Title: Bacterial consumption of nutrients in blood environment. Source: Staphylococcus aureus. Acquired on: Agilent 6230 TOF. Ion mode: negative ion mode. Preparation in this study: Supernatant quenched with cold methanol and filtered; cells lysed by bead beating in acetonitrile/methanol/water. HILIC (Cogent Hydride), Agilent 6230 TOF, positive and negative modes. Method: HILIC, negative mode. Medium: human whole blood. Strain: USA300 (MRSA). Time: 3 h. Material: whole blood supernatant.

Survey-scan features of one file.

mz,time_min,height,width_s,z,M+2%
140.988,1.97,1.0e4,15,-,-
212.001,1.97,9.3e3,12,-,-
632.788,1.97,9.2e3,18,-,-
516.195,1.97,8.7e3,7,-,-
602.261,1.97,7.6e3,11,-,-
637.346,1.97,7.3e3,8,-,-
364.945,1.99,3.7e4,13,-,-
526.832,1.99,3.1e4,25,-,-
266.968,1.99,3.1e4,22,-,-
238.919,1.99,3.0e4,8,-,-
690.215,1.99,2.8e4,8,-,-
197.893,1.99,2.8e4,16,-,-
274.917,1.99,2.5e4,8,-,-
316.890,1.99,2.1e4,8,-,-
494.249,1.99,1.9e4,5,-,-
428.857,1.99,1.9e4,26,-,-
173.983,1.99,1.8e4,4,-,-
268.991,1.99,1.7e4,15,-,-
334.070,1.99,1.7e4,14,-,-
463.229,1.99,1.7e4,12,-,-
298.887,1.99,1.4e4,5,-,-
583.198,1.99,1.2e4,15,-,-
335.880,1.99,1.1e4,10,-,-
524.183,1.99,1.1e4,9,-,-
314.167,1.99,1.1e4,7,-,-
368.091,1.99,1.1e4,10,-,-
581.112,1.99,1.0e4,17,-,-
544.262,1.99,9.8e3,5,-,-
275.036,1.99,9.4e3,10,-,-
744.766,1.99,9.1e3,19,-,-
105.018,1.99,9.0e3,7,-,-
642.249,1.99,9.0e3,7,-,-
537.095,1.99,8.3e3,22,-,-
908.146,1.99,7.7e3,5,-,-
300.889,1.99,7.5e3,4,-,-
122.976,1.99,7.0e3,21,-,-
248.036,1.99,6.4e3,7,-,-
178.933,1.99,6.2e3,13,-,-
461.215,2.00,3.0e4,7,-,-
421.007,2.00,3.0e4,27,-,-
